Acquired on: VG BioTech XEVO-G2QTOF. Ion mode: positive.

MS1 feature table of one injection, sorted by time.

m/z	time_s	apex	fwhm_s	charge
289.141	678	3.5e2	1	-
139.914	678	2.8e2	1	-
233.079	678	4.5e2	2	-
391.282	678	2.9e2	1	-
503.337	679	5.7e2	1	-
557.087	679	4.3e2	1	-
559.092	679	4.0e2	1	1
327.195	679	2.6e2	1	-
279.092	679	5.0e2	1	-
271.274	679	3.6e2	1	-
399.313	679	4.4e2	1	-
217.104	679	3.7e2	1	-
536.163	679	3.5e2	1	-
130.159	679	3.8e2	2	-
557.104	679	3.0e2	1	-
459.318	679	5.9e2	2	-
570.455	679	3.9e2	1	-
355.292	679	2.7e2	2	-
338.343	680	3.8e2	1	-
355.285	680	3.3e2	2	-
104.106	680	3.1e2	1	-
767.492	680	3.0e2	1	-
614.495	680	2.6e2	2	-
399.318	680	3.9e2	1	-
614.486	680	3.5e2	1	-
182.191	680	6.0e2	3	-
158.097	680	3.1e2	1	-
438.379	680	2.9e2	1	-
217.107	680	4.3e2	1	-
229.138	680	4.1e2	1	-
149.023	680	2.6e2	1	-
371.258	680	6.4e2	4	-
231.100	680	5.7e2	0	-
482.410	680	3.8e2	1	-
635.430	680	3.3e2	1	-
289.140	680	3.7e2	2	-
570.463	680	2.6e2	1	-
723.465	681	2.9e2	1	-
217.105	681	5.2e2	1	-
174.128	681	5.5e2	3	-
599.410	681	2.9e2	1	-
614.477	681	2.8e2	1	-
170.095	681	2.7e2	1	-
399.306	681	4.4e2	1	-
526.441	682	4.3e2	1	-
170.098	682	4.1e2	1	-
443.335	682	3.8e2	2	-
503.334	682	5.9e2	4	-
233.081	682	5.2e2	1	-
570.453	682	4.7e2	0	-
182.191	682	4.2e2	4	-
693.448	682	2.6e2	0	-
103.956	682	2.6e2	1	-
679.442	682	5.7e2	3	-
174.132	682	3.5e2	1	-
187.124	682	3.0e2	2	-
139.914	682	4.1e2	2	-
384.351	682	4.8e2	1	-
231.100	682	4.1e2	1	-
484.410	683	2.7e2	2	-
170.098	683	3.8e2	1	-
591.387	683	5.9e2	3	1
391.283	683	2.8e2	1	-
289.142	683	5.3e2	1	-
229.137	683	4.1e2	0	-
355.288	683	3.5e2	1	-
482.406	683	3.4e2	1	-
102.091	683	2.9e2	1	-
371.253	683	4.7e2	1	-
359.244	683	2.8e2	1	-
723.470	683	2.8e2	1	-
591.395	683	5.2e2	1	-
115.087	684	3.1e2	1	-
526.424	684	2.8e2	1	-
375.223	684	5.5e2	1	-
635.435	684	2.8e2	1	-
233.078	684	5.0e2	1	-
217.106	684	4.6e2	5	-
429.241	684	4.7e2	2	-
407.333	684	4.4e2	1	-
399.311	684	3.6e2	1	1
526.440	684	2.9e2	1	-
104.107	684	4.3e2	1	-
429.294	684	3.6e2	1	-
112.087	685	5.7e2	2	1
385.273	685	5.2e2	2	-
526.432	685	3.0e2	1	-
272.192	685	2.7e2	0	-
170.096	685	3.8e2	2	-
679.439	685	3.5e2	3	1
234.021	685	2.8e2	3	-
371.260	685	4.7e2	1	-
459.312	685	5.9e2	1	-
591.397	685	4.2e2	1	-
723.465	685	3.1e2	2	-
399.304	685	3.0e2	1	-
354.287	685	2.6e2	2	-
231.099	685	3.8e2	1	-
339.340	685	2.7e2	1	-
415.286	685	5.7e2	1	-
102.128	685	3.6e2	1	-
122.924	686	3.0e2	1	-
424.306	686	2.8e2	1	-
170.098	686	3.4e2	2	-
289.141	686	4.6e2	3	-
415.281	686	4.7e2	3	-
234.019	686	3.0e2	1	-
174.125	687	4.1e2	2	-
371.256	687	4.5e2	1	1
423.315	687	4.3e2	1	-
122.926	687	3.3e2	1	-
158.098	687	3.0e2	4	-
547.361	687	4.6e2	1	-
233.082	687	4.0e2	1	-
102.092	687	2.8e2	1	-
170.099	688	5.6e2	2	-
635.415	688	3.0e2	2	-
215.127	688	5.9e2	9	-
115.088	688	4.4e2	1	-
199.179	688	3.0e2	1	-
459.310	688	4.5e2	1	-
170.096	688	3.5e2	1	-
591.391	688	2.7e2	2	-
231.101	688	4.7e2	3	-
327.191	688	3.0e2	1	-
429.242	688	5.2e2	4	1
233.084	688	3.1e2	1	-
289.145	689	5.0e2	2	-
231.106	689	3.5e2	1	-
679.440	689	3.2e2	1	-
130.159	689	3.9e2	1	-
174.132	689	3.5e2	1	-
215.127	689	4.7e2	2	-
233.078	689	4.7e2	2	1
217.112	689	2.8e2	3	-
217.106	689	4.0e2	1	1
279.092	690	5.6e2	1	-
359.244	690	2.7e2	2	-
112.087	690	5.5e2	2	-
635.423	690	4.1e2	1	-
122.922	690	2.6e2	2	-
229.139	690	4.6e2	2	-
130.160	690	2.8e2	1	-
249.208	690	4.6e2	1	-
234.021	690	3.3e2	3	-
503.332	691	2.7e2	1	-
289.140	691	4.2e2	3	-
217.103	691	3.2e2	2	-
215.125	691	6.1e2	1	-
182.191	691	5.9e2	1	-
629.287	691	3.5e2	0	-
289.148	691	4.4e2	1	-
189.054	691	2.7e2	1	-
1252.541	692	3.8e2	1	-
622.280	692	3.0e2	1	-
693.240	692	2.8e2	1	1
629.270	692	5.8e2	0	1
1252.526	692	4.2e2	1	-
655.273	692	4.9e2	1	-
229.143	692	4.2e2	1	-
635.413	692	2.7e2	2	-
629.278	692	6.2e2	1	-
1251.533	692	5.8e2	1	-
639.291	692	4.1e2	2	1
623.291	692	3.2e2	1	-
651.282	692	6.0e2	1	1
171.150	692	4.4e2	1	-
182.194	693	3.5e2	1	-
354.287	693	3.0e2	1	-
289.145	693	5.0e2	1	-
215.128	693	3.6e2	2	-
182.190	693	4.8e2	1	-
229.141	693	4.7e2	1	-
647.236	693	2.9e2	1	-
422.301	693	5.6e2	4	-
170.099	693	3.0e2	1	-
359.240	693	2.8e2	1	-
591.382	693	2.7e2	1	-
231.099	694	3.7e2	2	-
217.104	694	3.7e2	1	-
236.168	694	2.7e2	1	-
289.138	694	4.5e2	1	-
174.131	694	3.8e2	1	-
271.978	694	2.6e2	1	-
251.184	694	2.8e2	1	-
171.149	695	4.3e2	1	-
182.189	695	3.7e2	1	-
271.973	695	2.6e2	0	-
233.080	695	5.6e2	3	-
229.144	695	4.7e2	1	-
285.300	695	2.7e2	2	-
112.087	695	4.2e2	5	-
547.361	695	3.0e2	2	-
310.309	695	5.6e2	2	1
310.314	695	5.9e2	1	-
170.096	695	4.6e2	1	-
158.097	695	2.9e2	2	-
207.160	695	2.6e2	1	-
215.127	695	5.7e2	3	-
645.244	695	5.8e2	1	-
130.158	695	3.2e2	1	-
459.316	695	2.7e2	1	-
371.254	695	2.7e2	3	-
391.291	696	3.0e2	1	-
249.211	696	3.9e2	1	-
182.191	696	3.6e2	3	-
217.108	696	3.2e2	2	-
608.292	696	3.9e2	2	-
449.195	696	3.0e2	3	-
234.019	696	5.8e2	3	-
102.127	696	3.6e2	3	-
608.301	696	2.9e2	2	-
289.142	697	4.5e2	1	-
229.143	697	5.3e2	2	-
122.925	697	3.3e2	1	-
217.102	697	2.8e2	1	-
104.108	697	4.3e2	2	-
371.252	697	2.8e2	3	-
231.099	698	4.6e2	3	-
422.298	698	3.2e2	2	-
217.105	698	4.2e2	3	-
368.300	698	3.0e2	2	-
415.287	698	4.3e2	1	-
196.064	698	3.5e2	1	-
459.307	698	3.4e2	1	-
187.127	698	4.4e2	1	-
170.099	698	3.1e2	1	-
591.392	698	2.8e2	1	-
289.145	699	5.7e2	1	-
249.206	699	3.1e2	2	-
215.126	699	4.8e2	4	-
174.128	699	5.4e2	4	-
271.976	699	3.5e2	1	-
284.292	699	3.1e2	1	-
547.359	699	2.8e2	1	-
368.297	700	3.2e2	1	-
215.129	700	4.6e2	1	-
170.099	700	4.5e2	0	-
130.159	700	2.9e2	3	-
174.132	700	4.8e2	1	-
422.299	700	2.9e2	1	-
273.172	700	5.0e2	1	-
251.189	700	2.6e2	1	-
289.138	700	4.2e2	1	-
327.194	700	2.7e2	0	-
139.915	701	3.5e2	2	-
102.128	701	3.0e2	1	-
182.191	701	4.5e2	1	-
207.160	701	2.8e2	2	-
215.126	701	4.4e2	2	-
331.151	701	2.8e2	1	-
432.248	701	6.2e2	1	-
422.320	701	4.3e2	1	-
436.353	701	2.9e2	1	-
804.548	701	3.8e2	1	-
289.143	701	4.2e2	3	-
422.327	702	5.3e2	1	1
196.064	702	4.0e2	2	-
422.336	702	3.2e2	1	-
261.147	702	3.7e2	2	-
150.028	702	2.9e2	2	-
280.163	702	2.8e2	2	-
196.069	702	3.6e2	1	-
187.129	703	3.1e2	2	-
415.280	703	3.0e2	0	-
635.418	703	2.8e2	1	-
271.974	703	2.8e2	1	-
820.537	703	3.7e2	1	-
158.097	703	2.6e2	1	-
414.280	703	3.8e2	1	-
104.107	703	3.4e2	1	-
411.277	703	5.0e2	1	-
402.359	704	4.6e2	1	-
231.103	704	4.0e2	1	-
372.316	704	3.9e2	1	-
422.305	704	3.1e2	1	-
271.975	704	3.1e2	2	-
229.138	704	3.0e2	1	-
289.140	704	4.3e2	1	-
249.205	704	3.2e2	1	-
354.284	704	2.6e2	2	-
130.159	704	3.8e2	2	-
102.128	704	2.7e2	2	-
273.165	704	6.0e2	1	-
415.282	704	2.8e2	1	-
182.187	704	3.4e2	1	-
394.294	705	3.7e2	1	-
259.192	705	3.2e2	1	-
402.367	705	3.0e2	1	-
503.336	705	2.8e2	1	1
402.354	705	5.2e2	1	-
245.113	705	5.3e2	1	-
372.322	705	3.0e2	1	-
104.108	705	2.9e2	3	-
415.276	705	2.8e2	1	-
122.926	705	2.8e2	1	-
422.317	705	3.0e2	1	-
130.160	705	3.9e2	1	-
402.360	705	3.6e2	1	-
199.179	705	2.6e2	2	-
392.286	706	5.5e2	2	-
139.915	706	3.4e2	3	-
503.330	706	3.1e2	1	-
231.099	706	4.6e2	1	-
146.978	706	4.9e2	1	-
182.191	706	4.7e2	2	-
289.144	706	4.4e2	2	-
174.128	706	6.1e2	1	-
422.306	706	3.0e2	0	-
431.246	707	3.6e2	1	-
413.271	707	4.2e2	1	-
158.097	707	3.5e2	1	-
274.174	707	2.6e2	1	-
289.141	707	4.8e2	1	-
102.128	707	3.5e2	1	-
415.285	707	2.6e2	1	-
249.207	707	4.5e2	1	-
392.292	707	2.8e2	1	-
785.459	707	3.3e2	1	1
231.101	707	4.4e2	1	-
273.175	708	4.1e2	1	-
196.065	708	3.8e2	2	-
359.241	708	3.0e2	1	-
430.245	708	4.5e2	1	-
112.087	708	5.1e2	3	-
271.978	708	3.8e2	1	-
410.271	708	3.6e2	2	1
368.297	708	3.3e2	2	-
231.097	708	3.3e2	1	-
158.098	708	3.0e2	1	-
170.097	709	3.9e2	5	-
354.286	709	2.8e2	1	-
249.204	709	3.6e2	3	-
146.980	709	4.2e2	1	-
271.199	709	2.7e2	1	-
215.127	709	6.3e2	8	-
229.141	709	5.9e2	2	-
174.129	709	5.3e2	1	-
229.146	710	5.0e2	1	-
104.107	710	4.4e2	1	-
130.159	710	3.3e2	1	-
375.211	710	5.7e2	1	-
338.341	710	2.8e2	2	-
231.103	710	4.3e2	2	-
391.281	710	3.3e2	1	-
170.095	710	4.7e2	1	-
122.924	710	3.1e2	1	-
338.345	711	2.9e2	1	-
368.301	711	2.6e2	2	-
280.250	711	2.6e2	2	-
229.138	711	6.0e2	1	-
391.286	711	4.4e2	1	-
112.087	711	3.7e2	1	-
139.916	711	3.4e2	2	-
231.098	711	5.1e2	2	-
174.129	711	4.3e2	1	-
149.024	712	3.2e2	2	-
146.980	712	5.6e2	2	-
171.147	712	5.0e2	3	-
271.973	712	2.6e2	2	-
289.143	712	4.9e2	3	-
171.152	712	4.2e2	2	-
327.193	712	2.9e2	1	-
112.087	713	3.9e2	4	-
391.281	713	3.6e2	1	-
459.308	713	2.9e2	1	-
236.168	713	3.4e2	1	-
182.187	713	3.1e2	1	-
430.241	713	3.1e2	1	-
338.337	713	3.3e2	1	-
354.283	714	3.9e2	2	-
146.981	714	5.5e2	1	-
233.080	714	5.8e2	4	-
217.105	714	4.4e2	3	-
215.126	714	6.2e2	2	-
375.218	714	5.5e2	2	-
457.267	714	3.7e2	1	-
354.290	714	3.1e2	1	-
359.239	714	2.9e2	1	-
174.132	714	4.3e2	1	-
170.096	714	4.9e2	1	-
234.020	715	5.6e2	2	-
271.973	715	2.8e2	2	-
229.143	715	5.4e2	1	-
368.300	715	4.1e2	1	-
182.196	715	3.2e2	1	-
273.114	715	3.2e2	1	-
457.266	715	3.6e2	2	1
413.262	715	2.6e2	1	1
146.977	715	4.0e2	1	-
231.096	715	3.5e2	2	-
391.281	715	3.2e2	3	-
233.084	715	2.9e2	1	-
170.100	716	3.1e2	1	-
171.151	716	5.3e2	1	-
368.298	716	4.4e2	1	-
503.338	716	2.7e2	1	-
391.289	716	2.7e2	1	-
419.321	716	4.0e2	1	-
249.206	716	4.0e2	8	-
